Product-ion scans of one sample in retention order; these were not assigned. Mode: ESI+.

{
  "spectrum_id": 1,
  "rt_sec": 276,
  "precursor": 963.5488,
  "productMz": [209.047, 227.055, 243.060, 245.070, 267.092, 311.129, 329.143, 330.148, 335.161, 347.153, 348.156, 351.139, 365.167, 366.163, 379.149, 494.284, 499.239, 638.336],
  "rel": [36, 31, 10, 33, 14, 25, 100, 23, 10, 94, 19, 12, 26, 9, 10, 10, 13, 13]
}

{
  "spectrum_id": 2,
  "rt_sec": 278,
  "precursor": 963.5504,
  "productMz": [169.019, 187.028, 227.060, 245.067, 249.077, 267.090, 311.129, 329.142, 330.146, 347.153, 348.157, 359.220, 365.162, 459.200, 493.277, 494.279, 495.288, 637.340],
  "rel": [6, 6, 6, 8, 10, 5, 7, 100, 30, 92, 19, 22, 21, 10, 67, 29, 6, 12]
}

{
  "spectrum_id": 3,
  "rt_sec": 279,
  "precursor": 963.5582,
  "productMz": [169.018, 187.029, 199.024, 205.039, 227.058, 249.079, 267.088, 313.146, 329.142, 330.145, 347.152, 348.157, 359.218, 360.220, 365.166, 493.276, 494.279, 495.283],
  "rel": [18, 17, 9, 8, 7, 5, 7, 6, 70, 17, 68, 17, 50, 13, 12, 100, 39, 7]
}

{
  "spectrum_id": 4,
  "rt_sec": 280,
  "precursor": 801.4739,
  "productMz": [259.130, 357.206, 359.219, 360.221, 361.225, 393.189, 491.257, 493.277, 494.279, 495.282],
  "rel": [2, 2, 46, 9, 3, 3, 3, 100, 23, 6]
}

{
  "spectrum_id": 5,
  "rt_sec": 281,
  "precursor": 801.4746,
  "productMz": [157.049, 259.128, 357.202, 359.219, 360.221, 361.221, 393.188, 491.260, 492.264, 493.276, 494.281, 495.282],
  "rel": [7, 4, 11, 42, 11, 3, 4, 11, 5, 100, 26, 5]
}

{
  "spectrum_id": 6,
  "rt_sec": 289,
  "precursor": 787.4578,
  "productMz": [205.085, 245.111, 259.127, 260.130, 331.189, 331.915, 332.189, 332.733, 333.198, 359.217, 360.222, 379.176, 457.269, 479.260, 480.262, 481.265, 493.277, 502.241],
  "rel": [3, 3, 10, 3, 17, 3, 3, 3, 4, 34, 15, 5, 4, 100, 29, 8, 6, 3]
}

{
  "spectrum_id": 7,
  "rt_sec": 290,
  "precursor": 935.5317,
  "productMz": [359.218, 360.220, 379.180, 475.264, 479.261, 480.265, 481.270, 935.529],
  "rel": [17, 5, 3, 6, 100, 29, 7, 6]
}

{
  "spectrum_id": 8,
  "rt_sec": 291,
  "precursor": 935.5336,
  "productMz": [349.123, 357.199, 359.219, 360.220, 361.223, 379.173, 475.268, 476.267, 477.272, 479.261, 480.264, 481.271, 493.272, 935.524],
  "rel": [4, 2, 23, 5, 2, 5, 20, 9, 3, 100, 26, 5, 3, 4]
}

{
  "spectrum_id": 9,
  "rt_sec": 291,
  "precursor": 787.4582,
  "productMz": [165.052, 167.105, 245.113, 259.128, 331.187, 332.189, 333.198, 341.203, 359.219, 360.219, 439.266, 440.281, 475.270, 476.270, 479.261, 480.265, 481.266, 787.453],
  "rel": [3, 3, 3, 4, 8, 2, 7, 2, 30, 5, 2, 2, 6, 3, 100, 36, 4, 2]
}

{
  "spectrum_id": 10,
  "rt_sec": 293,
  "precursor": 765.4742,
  "productMz": [259.131, 309.197, 313.178, 357.205, 359.221, 360.223, 379.169, 475.267, 476.266, 477.267, 479.262, 480.264, 497.273],
  "rel": [5, 8, 4, 5, 37, 15, 7, 24, 12, 8, 100, 30, 4]
}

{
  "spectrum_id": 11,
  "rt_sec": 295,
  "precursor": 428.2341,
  "productMz": [98.095, 145.104, 250.182, 369.251, 370.256, 387.248, 428.234],
  "rel": [6, 5, 6, 64, 8, 5, 100]
}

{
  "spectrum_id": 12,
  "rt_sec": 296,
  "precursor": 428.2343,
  "productMz": [98.099, 152.111, 250.179, 347.273, 369.250, 369.317, 370.254, 371.258, 428.233],
  "rel": [4, 4, 6, 6, 77, 7, 21, 5, 100]
}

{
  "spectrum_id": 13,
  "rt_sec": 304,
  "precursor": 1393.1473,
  "productMz": [315.123, 488.024, 499.235, 567.118, 579.148, 627.142, 628.146, 704.102, 707.067, 707.174, 708.072, 708.179, 709.065, 709.187, 710.071, 711.070, 748.084],
  "rel": [2, 2, 4, 6, 4, 24, 6, 7, 100, 2, 27, 2, 91, 3, 22, 4, 2]
}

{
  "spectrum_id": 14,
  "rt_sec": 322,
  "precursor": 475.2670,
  "productMz": [157.044, 182.155, 203.068, 205.086, 215.066, 276.234, 294.242, 321.128, 341.211, 342.217, 349.118, 390.336, 439.248, 442.356, 442.384, 460.376, 475.265],
  "rel": [5, 11, 7, 7, 20, 5, 10, 7, 6, 9, 6, 6, 5, 12, 9, 16, 100]
}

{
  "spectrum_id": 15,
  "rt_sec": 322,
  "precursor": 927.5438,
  "productMz": [215.067, 321.130, 341.208, 342.211, 349.126, 457.254, 475.267, 476.269, 477.268, 479.260, 927.543],
  "rel": [5, 5, 3, 2, 8, 3, 100, 26, 7, 3, 11]
}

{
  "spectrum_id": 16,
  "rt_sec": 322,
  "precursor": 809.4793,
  "productMz": [205.084, 215.064, 321.131, 322.135, 341.210, 342.213, 349.125, 357.201, 457.254, 475.267, 476.268, 477.270, 493.281, 807.486],
  "rel": [6, 14, 7, 2, 7, 4, 7, 5, 3, 100, 30, 2, 3, 3]
}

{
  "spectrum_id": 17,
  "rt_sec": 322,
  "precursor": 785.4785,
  "productMz": [205.079, 215.067, 223.146, 321.129, 337.176, 341.210, 349.122, 350.126, 421.204, 453.282, 457.253, 475.266, 476.270, 477.276, 485.113, 709.055, 749.081, 783.422],
  "rel": [3, 13, 4, 10, 3, 7, 9, 4, 3, 4, 8, 100, 26, 13, 3, 3, 10, 4]
}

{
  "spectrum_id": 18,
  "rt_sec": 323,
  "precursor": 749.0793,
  "productMz": [195.117, 223.148, 224.148, 237.162, 239.144, 241.159, 279.172, 297.185, 421.203, 425.105, 475.261, 476.269, 489.006, 609.135, 669.076, 669.155, 670.153, 749.077],
  "rel": [17, 49, 18, 14, 17, 33, 34, 23, 23, 19, 41, 17, 23, 20, 15, 60, 20, 100]
}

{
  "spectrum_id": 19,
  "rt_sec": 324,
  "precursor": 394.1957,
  "productMz": [97.013, 114.040, 119.026, 119.083, 134.093, 139.053, 140.056, 141.067, 144.089, 145.100, 152.053, 158.101, 166.069, 178.071, 301.209, 319.223, 362.175, 394.195],
  "rel": [5, 4, 4, 4, 3, 5, 5, 4, 4, 4, 6, 3, 7, 3, 3, 4, 3, 100]
}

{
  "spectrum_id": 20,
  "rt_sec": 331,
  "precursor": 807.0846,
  "productMz": [221.132, 222.135, 235.148, 236.151, 239.143, 253.160, 254.162, 257.156, 279.171, 295.169, 296.175, 423.084, 479.203, 539.223, 667.135, 727.156, 728.158, 807.084],
  "rel": [25, 23, 35, 38, 74, 29, 31, 26, 26, 84, 28, 22, 25, 32, 30, 99, 22, 100]
}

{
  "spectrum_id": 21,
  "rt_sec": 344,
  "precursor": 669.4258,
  "productMz": [193.083, 207.100, 237.163, 238.170, 273.147, 317.090, 319.090, 335.218, 341.209, 357.203, 359.221, 360.106, 360.219, 362.100, 487.011, 489.012, 547.029, 609.053],
  "rel": [55, 21, 23, 21, 19, 28, 20, 36, 22, 36, 100, 29, 19, 24, 19, 20, 18, 20]
}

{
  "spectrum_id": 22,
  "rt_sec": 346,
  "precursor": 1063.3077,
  "productMz": [195.099, 207.099, 208.102, 247.130, 279.172, 317.208, 335.220, 336.221, 337.226, 421.199, 481.221, 541.244, 609.132, 669.151, 749.076, 750.086, 751.080, 752.076],
  "rel": [4, 41, 3, 3, 5, 5, 100, 21, 4, 4, 3, 6, 3, 4, 11, 4, 13, 5]
}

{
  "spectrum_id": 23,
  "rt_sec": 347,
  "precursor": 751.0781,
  "productMz": [181.099, 211.148, 221.131, 223.145, 237.167, 241.158, 251.180, 269.188, 279.173, 280.183, 339.194, 481.221, 549.115, 609.129, 669.153, 670.158, 749.077, 751.079],
  "rel": [12, 13, 13, 18, 20, 16, 13, 13, 33, 18, 16, 14, 13, 16, 39, 16, 64, 100]
}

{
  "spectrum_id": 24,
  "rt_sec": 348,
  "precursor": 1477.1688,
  "productMz": [223.148, 421.198, 422.202, 425.095, 467.105, 481.220, 549.110, 609.131, 610.132, 669.153, 670.153, 746.120, 749.079, 750.083, 751.078, 752.081, 753.084, 1477.170],
  "rel": [3, 9, 3, 5, 5, 4, 9, 12, 3, 28, 10, 4, 97, 26, 100, 24, 5, 5]
}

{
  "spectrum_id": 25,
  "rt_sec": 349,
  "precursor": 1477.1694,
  "productMz": [223.147, 241.157, 421.198, 422.202, 425.098, 467.105, 541.241, 549.110, 609.131, 669.154, 670.155, 746.123, 749.080, 750.082, 751.078, 752.080, 753.083, 1477.167],
  "rel": [3, 4, 11, 3, 4, 4, 3, 9, 10, 35, 9, 3, 91, 25, 100, 24, 4, 3]
}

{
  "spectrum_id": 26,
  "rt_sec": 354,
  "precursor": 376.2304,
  "productMz": [105.068, 107.083, 121.103, 122.068, 131.089, 152.052, 153.057, 168.078, 181.081, 218.100, 326.191, 343.227, 344.229, 345.226, 346.209, 358.220, 374.213, 376.232],
  "rel": [8, 12, 7, 7, 7, 10, 17, 9, 8, 7, 12, 100, 44, 10, 7, 11, 7, 76]
}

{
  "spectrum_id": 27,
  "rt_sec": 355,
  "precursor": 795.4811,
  "productMz": [181.096, 223.147, 237.167, 242.161, 319.231, 409.234, 410.238, 411.238, 421.190, 422.196, 425.089, 479.262, 481.228, 493.273, 751.073, 752.080, 753.067],
  "rel": [8, 11, 8, 5, 7, 100, 35, 7, 6, 8, 6, 7, 4, 11, 30, 17, 9]
}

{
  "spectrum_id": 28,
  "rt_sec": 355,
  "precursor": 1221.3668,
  "productMz": [259.132, 359.218, 360.224, 421.196, 491.260, 493.182, 493.277, 494.280, 495.279, 669.154, 749.084, 750.083, 751.080],
  "rel": [2, 13, 3, 2, 3, 2, 100, 23, 3, 2, 2, 2, 3]
}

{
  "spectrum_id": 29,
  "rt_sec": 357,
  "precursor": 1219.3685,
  "productMz": [359.217, 489.264, 491.266, 493.276, 494.279, 495.276, 749.074, 751.075],
  "rel": [13, 5, 6, 100, 32, 6, 6, 6]
}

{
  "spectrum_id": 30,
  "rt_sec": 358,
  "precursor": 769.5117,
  "productMz": [269.151, 270.153, 396.251, 397.254, 398.256, 769.512],
  "rel": [20, 5, 100, 25, 4, 3]
}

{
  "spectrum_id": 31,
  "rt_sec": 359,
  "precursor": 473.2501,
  "productMz": [221.191, 222.189, 269.153, 270.154, 396.250, 397.255, 398.256, 439.264, 473.252],
  "rel": [5, 5, 27, 6, 100, 25, 4, 3, 29]
}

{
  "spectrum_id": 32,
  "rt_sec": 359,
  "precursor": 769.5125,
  "productMz": [269.151, 270.154, 396.251, 397.254, 398.257, 769.513],
  "rel": [17, 3, 100, 23, 4, 4]
}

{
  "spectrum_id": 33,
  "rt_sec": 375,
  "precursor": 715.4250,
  "productMz": [242.154, 261.159, 303.206, 304.209, 337.194, 353.202, 369.165, 369.250, 370.161, 377.238, 396.250, 405.192, 435.211, 436.224, 480.256, 712.374, 713.428, 715.425],
  "rel": [6, 5, 7, 5, 5, 4, 13, 7, 4, 5, 10, 4, 10, 4, 4, 5, 5, 100]
}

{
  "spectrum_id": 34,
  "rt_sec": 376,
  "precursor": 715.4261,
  "productMz": [176.104, 218.152, 242.151, 269.150, 303.205, 337.188, 369.163, 369.248, 370.162, 370.249, 396.249, 397.249, 407.254, 435.213, 436.216, 437.197, 713.380, 715.425],
  "rel": [3, 3, 3, 3, 8, 3, 15, 12, 4, 3, 9, 3, 2, 14, 3, 3, 3, 100]
}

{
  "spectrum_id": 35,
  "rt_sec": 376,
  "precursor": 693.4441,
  "productMz": [135.080, 159.079, 166.123, 167.055, 215.120, 223.150, 232.164, 281.220, 299.197, 313.193, 423.213, 427.111, 499.266, 500.267, 578.342, 611.148, 691.072, 693.444],
  "rel": [21, 13, 16, 18, 14, 12, 22, 12, 12, 22, 22, 16, 36, 11, 17, 27, 57, 100]
}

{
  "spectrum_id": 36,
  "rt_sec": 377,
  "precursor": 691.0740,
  "productMz": [135.079, 157.100, 175.110, 187.110, 197.132, 222.142, 223.146, 225.165, 263.180, 281.189, 299.203, 313.192, 396.251, 423.216, 427.113, 611.149, 612.150, 691.075],
  "rel": [16, 16, 12, 10, 11, 11, 15, 14, 11, 23, 24, 19, 12, 34, 16, 22, 11, 100]
}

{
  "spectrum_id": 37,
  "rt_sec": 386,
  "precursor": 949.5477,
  "productMz": [341.208, 342.209, 379.172, 393.194, 454.243, 461.247, 461.319, 462.256, 475.271, 476.267, 479.261, 480.266, 480.365, 481.265, 493.277, 494.279, 495.281, 515.344],
  "rel": [14, 4, 3, 2, 2, 13, 2, 3, 8, 5, 88, 20, 3, 9, 100, 25, 7, 4]
}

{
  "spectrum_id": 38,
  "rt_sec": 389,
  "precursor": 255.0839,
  "productMz": [172.096, 173.101, 184.034, 185.039, 213.037, 214.041, 215.032, 238.087, 239.050, 240.063, 255.083],
  "rel": [14, 7, 14, 4, 100, 17, 5, 4, 4, 6, 65]
}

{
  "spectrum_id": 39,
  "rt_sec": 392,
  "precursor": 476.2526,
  "productMz": [123.080, 143.032, 221.189, 222.194, 240.060, 253.067, 319.227, 327.104, 333.242, 341.209, 342.212, 359.221, 379.172, 380.174, 439.269, 440.271, 461.250, 462.255],
  "rel": [5, 6, 27, 5, 7, 5, 2, 7, 3, 100, 9, 5, 19, 3, 24, 10, 59, 5]
}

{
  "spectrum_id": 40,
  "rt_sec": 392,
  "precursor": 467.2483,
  "productMz": [149.023, 151.150, 167.041, 199.078, 219.099, 221.189, 235.095, 269.047, 283.170, 297.038, 303.169, 319.226, 383.110, 384.121, 385.128, 401.124, 402.125],
  "rel": [61, 5, 7, 8, 7, 7, 38, 7, 5, 12, 5, 4, 10, 9, 5, 100, 17]
}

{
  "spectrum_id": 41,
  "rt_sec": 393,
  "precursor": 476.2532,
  "productMz": [123.081, 143.031, 221.190, 222.193, 240.061, 253.069, 327.106, 341.209, 342.211, 359.218, 379.173, 439.269, 440.273, 461.251, 462.253],
  "rel": [3, 9, 23, 5, 7, 4, 6, 100, 11, 5, 18, 18, 5, 50, 7]
}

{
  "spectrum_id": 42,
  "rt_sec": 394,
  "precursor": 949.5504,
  "productMz": [341.209, 342.212, 461.251, 462.254, 475.267, 479.263, 480.265, 481.267, 493.278, 494.280],
  "rel": [12, 2, 20, 5, 3, 100, 30, 5, 40, 11]
}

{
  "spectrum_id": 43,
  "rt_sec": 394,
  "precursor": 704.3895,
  "productMz": [221.115, 221.189, 222.194, 319.226, 393.192, 395.139, 396.134, 435.206, 439.271, 440.272, 458.244, 458.744, 467.249, 467.751, 477.219, 478.215, 495.228, 513.238],
  "rel": [7, 100, 11, 7, 7, 16, 6, 11, 27, 10, 24, 14, 25, 20, 26, 11, 14, 9]
}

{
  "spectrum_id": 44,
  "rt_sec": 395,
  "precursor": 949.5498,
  "productMz": [341.209, 342.212, 461.251, 462.254, 475.266, 476.269, 479.262, 480.265, 481.267, 493.278, 494.280, 495.283],
  "rel": [11, 4, 16, 3, 9, 4, 100, 27, 5, 75, 19, 4]
}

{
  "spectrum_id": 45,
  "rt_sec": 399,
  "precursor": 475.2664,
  "productMz": [111.081, 123.080, 139.075, 143.033, 157.046, 221.187, 235.210, 240.060, 254.085, 333.240, 341.208, 379.170, 439.266, 440.274, 461.255, 473.341, 475.267],
  "rel": [23, 22, 23, 16, 19, 84, 14, 13, 12, 19, 100, 28, 62, 32, 45, 67, 49]
}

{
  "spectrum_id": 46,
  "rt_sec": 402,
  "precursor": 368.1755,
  "productMz": [145.104, 187.148, 368.176],
  "rel": [5, 9, 100]
}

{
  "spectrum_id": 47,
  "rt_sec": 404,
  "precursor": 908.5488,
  "productMz": [221.191, 341.205, 393.191, 394.274, 438.259, 439.263, 440.264, 475.269, 476.266, 479.263, 480.259, 493.276, 494.278, 495.276, 496.287],
  "rel": [3, 11, 3, 7, 100, 34, 5, 8, 7, 3, 3, 58, 20, 6, 4]
}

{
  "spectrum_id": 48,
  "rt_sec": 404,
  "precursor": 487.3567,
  "productMz": [111.084, 123.080, 149.021, 179.108, 179.143, 221.190, 222.192, 223.195, 271.153, 319.227, 383.113, 401.119, 435.272, 453.284, 454.288, 455.288, 470.183, 487.357],
  "rel": [10, 13, 11, 8, 8, 84, 12, 9, 9, 21, 8, 15, 8, 100, 25, 11, 12, 30]
}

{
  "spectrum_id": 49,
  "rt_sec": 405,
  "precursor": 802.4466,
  "productMz": [242.145, 341.210, 369.249, 435.211, 436.216, 438.263, 456.179, 475.267, 479.264, 480.266, 493.277, 494.287, 702.394, 703.393, 784.436, 785.435, 786.443, 802.445],
  "rel": [9, 5, 15, 9, 8, 7, 6, 8, 18, 8, 41, 12, 7, 6, 26, 8, 11, 100]
}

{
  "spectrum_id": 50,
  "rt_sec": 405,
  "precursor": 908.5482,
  "productMz": [326.215, 341.205, 394.269, 438.261, 439.263, 439.350, 440.260, 441.273, 453.299, 475.262, 493.028, 493.277, 493.351, 494.280, 495.283],
  "rel": [4, 8, 4, 100, 45, 3, 8, 4, 3, 10, 4, 66, 3, 21, 6]
}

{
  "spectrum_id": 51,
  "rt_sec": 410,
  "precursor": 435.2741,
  "productMz": [109.065, 123.079, 135.078, 137.102, 139.075, 163.148, 167.071, 167.106, 179.142, 189.160, 193.196, 207.173, 221.189, 269.105, 319.228, 421.246, 421.344, 433.253],
  "rel": [8, 25, 4, 6, 9, 4, 6, 6, 6, 4, 7, 9, 100, 5, 6, 8, 4, 5]
}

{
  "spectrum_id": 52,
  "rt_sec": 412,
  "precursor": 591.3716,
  "productMz": [148.111, 291.170, 315.163, 315.229, 316.168, 317.164, 333.174, 334.178, 589.426, 589.498],
  "rel": [2, 3, 100, 4, 14, 3, 29, 6, 4, 2]
}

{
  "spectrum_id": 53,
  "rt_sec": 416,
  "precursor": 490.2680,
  "productMz": [123.080, 157.047, 221.190, 222.192, 254.075, 259.130, 267.084, 333.240, 341.121, 341.210, 342.212, 359.217, 393.189, 453.284, 454.288, 475.267, 476.270],
  "rel": [3, 15, 18, 3, 8, 3, 3, 2, 4, 100, 9, 3, 15, 10, 4, 55, 6]
}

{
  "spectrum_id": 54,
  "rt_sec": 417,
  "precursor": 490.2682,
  "productMz": [123.080, 157.047, 221.190, 233.151, 254.076, 259.130, 267.084, 333.239, 341.122, 341.210, 342.212, 359.219, 393.188, 394.192, 453.284, 454.287, 475.267, 476.269],
  "rel": [3, 21, 16, 2, 6, 3, 3, 3, 5, 100, 7, 5, 16, 2, 6, 2, 63, 7]
}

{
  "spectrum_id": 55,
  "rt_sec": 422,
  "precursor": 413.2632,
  "productMz": [100.112, 113.059, 145.098, 152.053, 157.101, 166.068, 178.068, 204.088, 205.088, 208.118, 218.097, 232.119, 245.120, 260.149, 261.161, 340.207, 382.223, 413.263],
  "rel": [8, 5, 5, 10, 6, 8, 8, 5, 5, 8, 5, 6, 4, 4, 5, 6, 4, 100]
}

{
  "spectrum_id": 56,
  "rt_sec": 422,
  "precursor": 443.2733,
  "productMz": [103.059, 173.030, 188.053, 189.057, 190.048, 205.076, 206.085, 301.135, 411.246, 412.250, 413.249, 441.265, 443.273],
  "rel": [4, 5, 100, 13, 9, 8, 4, 5, 35, 8, 5, 3, 17]
}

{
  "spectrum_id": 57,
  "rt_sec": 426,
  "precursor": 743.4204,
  "productMz": [228.134, 232.167, 242.148, 265.140, 355.232, 369.158, 369.250, 435.210, 601.322, 697.412, 698.414, 702.393, 703.396, 715.417, 715.497, 716.429, 741.443, 743.418],
  "rel": [9, 4, 4, 3, 4, 5, 12, 7, 4, 27, 10, 14, 6, 4, 4, 5, 4, 100]
}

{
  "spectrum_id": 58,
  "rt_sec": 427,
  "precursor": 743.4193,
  "productMz": [228.138, 242.150, 355.238, 356.240, 369.250, 370.247, 435.207, 436.220, 684.385, 697.412, 698.415, 699.419, 702.397, 703.397, 704.391, 715.429, 716.429, 743.420],
  "rel": [7, 9, 7, 11, 15, 6, 15, 10, 6, 25, 16, 7, 22, 8, 8, 11, 10, 100]
}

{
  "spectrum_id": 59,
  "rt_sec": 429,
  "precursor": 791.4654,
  "productMz": [157.045, 321.177, 321.239, 322.179, 339.185, 341.207, 342.210, 357.196, 400.229, 475.267, 493.276, 494.280, 495.280, 515.253, 788.431, 789.413],
  "rel": [8, 29, 7, 8, 5, 21, 13, 8, 6, 37, 100, 39, 6, 5, 5, 9]
}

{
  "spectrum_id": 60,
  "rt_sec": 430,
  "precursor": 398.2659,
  "productMz": [105.072, 107.085, 119.089, 206.154, 271.167, 296.290, 304.227, 319.215, 321.185, 398.266],
  "rel": [7, 8, 7, 8, 11, 15, 7, 4, 6, 100]
}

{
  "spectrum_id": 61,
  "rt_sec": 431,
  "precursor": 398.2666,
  "productMz": [122.096, 161.132, 189.089, 271.168, 272.170, 296.295, 304.227, 310.191, 382.275, 396.294, 398.267],
  "rel": [5, 3, 7, 7, 4, 7, 3, 4, 4, 7, 100]
}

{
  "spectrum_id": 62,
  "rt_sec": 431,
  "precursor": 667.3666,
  "productMz": [140.068, 315.160, 333.198, 341.213, 355.219, 358.212, 376.232, 393.172, 481.268, 493.274, 665.418, 667.365],
  "rel": [7, 5, 4, 4, 12, 5, 7, 5, 5, 9, 7, 100]
}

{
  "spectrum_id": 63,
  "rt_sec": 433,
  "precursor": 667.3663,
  "productMz": [221.181, 321.178, 358.217, 393.180, 453.284, 539.266, 667.366],
  "rel": [9, 5, 7, 8, 7, 8, 100]
}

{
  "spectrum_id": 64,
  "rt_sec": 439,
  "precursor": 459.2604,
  "productMz": [100.111, 123.025, 131.084, 144.101, 146.119, 152.052, 178.068, 204.084, 205.085, 216.082, 230.100, 270.130, 284.147, 312.142, 313.146, 330.152, 331.155, 457.251],
  "rel": [11, 7, 6, 5, 8, 9, 11, 28, 6, 6, 8, 13, 13, 22, 5, 38, 10, 100]
}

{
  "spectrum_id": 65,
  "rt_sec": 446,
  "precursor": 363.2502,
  "productMz": [303.229, 361.233, 363.251],
  "rel": [7, 22, 100]
}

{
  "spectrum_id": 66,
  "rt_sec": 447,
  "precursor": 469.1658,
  "productMz": [123.080, 137.098, 149.132, 159.115, 179.140, 188.052, 189.056, 190.050, 221.190, 222.193, 235.202, 244.148, 250.079, 319.224, 431.191, 467.162, 467.297, 469.163],
  "rel": [9, 8, 13, 7, 7, 100, 20, 7, 94, 23, 9, 12, 9, 15, 15, 9, 18, 9]
}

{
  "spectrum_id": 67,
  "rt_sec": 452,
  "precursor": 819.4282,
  "productMz": [242.151, 262.174, 335.188, 347.197, 355.230, 369.249, 370.254, 435.211, 436.203, 473.168, 473.276, 507.288, 521.300, 817.455, 819.431],
  "rel": [7, 5, 10, 7, 5, 28, 7, 20, 8, 10, 5, 14, 5, 5, 100]
}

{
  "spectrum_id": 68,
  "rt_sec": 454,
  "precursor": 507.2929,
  "productMz": [123.080, 138.025, 139.035, 157.046, 161.131, 221.193, 233.147, 235.207, 254.077, 279.230, 280.234, 355.224, 356.227, 393.191, 475.259, 489.282, 490.284, 507.292],
  "rel": [3, 2, 2, 9, 2, 2, 2, 5, 5, 6, 3, 23, 4, 4, 5, 11, 5, 100]
}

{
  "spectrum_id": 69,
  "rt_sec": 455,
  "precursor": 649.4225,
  "productMz": [335.255, 336.207, 336.256, 337.208, 338.204, 339.208],
  "rel": [21, 100, 5, 17, 27, 5]
}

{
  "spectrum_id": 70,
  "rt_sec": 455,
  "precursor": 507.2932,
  "productMz": [105.068, 138.028, 157.048, 163.145, 173.137, 235.206, 254.077, 261.223, 268.081, 279.227, 311.228, 341.208, 355.223, 356.228, 393.185, 489.283, 490.284, 507.293],
  "rel": [3, 3, 12, 3, 3, 4, 8, 3, 3, 5, 3, 3, 23, 8, 7, 29, 5, 100]
}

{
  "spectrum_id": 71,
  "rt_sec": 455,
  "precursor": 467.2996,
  "productMz": [91.052, 95.084, 109.065, 111.081, 123.081, 135.118, 137.095, 188.052, 194.159, 221.191, 233.188, 235.205, 236.210, 333.240, 334.243, 431.199, 449.294, 467.298],
  "rel": [5, 4, 5, 5, 5, 4, 4, 6, 7, 6, 5, 100, 18, 7, 5, 4, 6, 16]
}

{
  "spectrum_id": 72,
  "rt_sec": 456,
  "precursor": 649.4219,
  "productMz": [133.102, 317.215, 323.197, 333.175, 335.254, 336.206, 336.252, 337.106, 337.210, 338.107, 338.203, 339.208, 347.194, 348.194, 646.384, 647.399, 649.428],
  "rel": [3, 4, 4, 6, 19, 100, 9, 8, 25, 4, 38, 6, 23, 7, 3, 7, 4]
}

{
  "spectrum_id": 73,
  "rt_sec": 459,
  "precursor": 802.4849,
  "productMz": [135.080, 139.054, 155.070, 221.115, 232.170, 250.179, 264.141, 289.181, 290.186, 300.162, 321.150, 338.177, 376.247, 390.206, 408.218, 455.215, 456.222, 802.484],
  "rel": [25, 12, 25, 15, 12, 15, 27, 30, 17, 34, 21, 19, 20, 12, 25, 42, 14, 100]
}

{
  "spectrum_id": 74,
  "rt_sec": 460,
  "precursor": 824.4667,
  "productMz": [140.068, 218.068, 218.152, 227.058, 232.173, 242.148, 244.109, 327.209, 369.252, 370.255, 435.214, 453.170, 478.205, 522.317, 595.393, 821.437, 822.417, 824.465],
  "rel": [6, 3, 4, 4, 6, 5, 4, 3, 14, 5, 7, 4, 9, 5, 3, 8, 4, 100]
}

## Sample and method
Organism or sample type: Cyanobacteria
Acquired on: maXis
Study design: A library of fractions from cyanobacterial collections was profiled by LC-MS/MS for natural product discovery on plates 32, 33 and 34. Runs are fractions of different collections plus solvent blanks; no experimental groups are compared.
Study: Cyanobacteria Plate 32 33 34
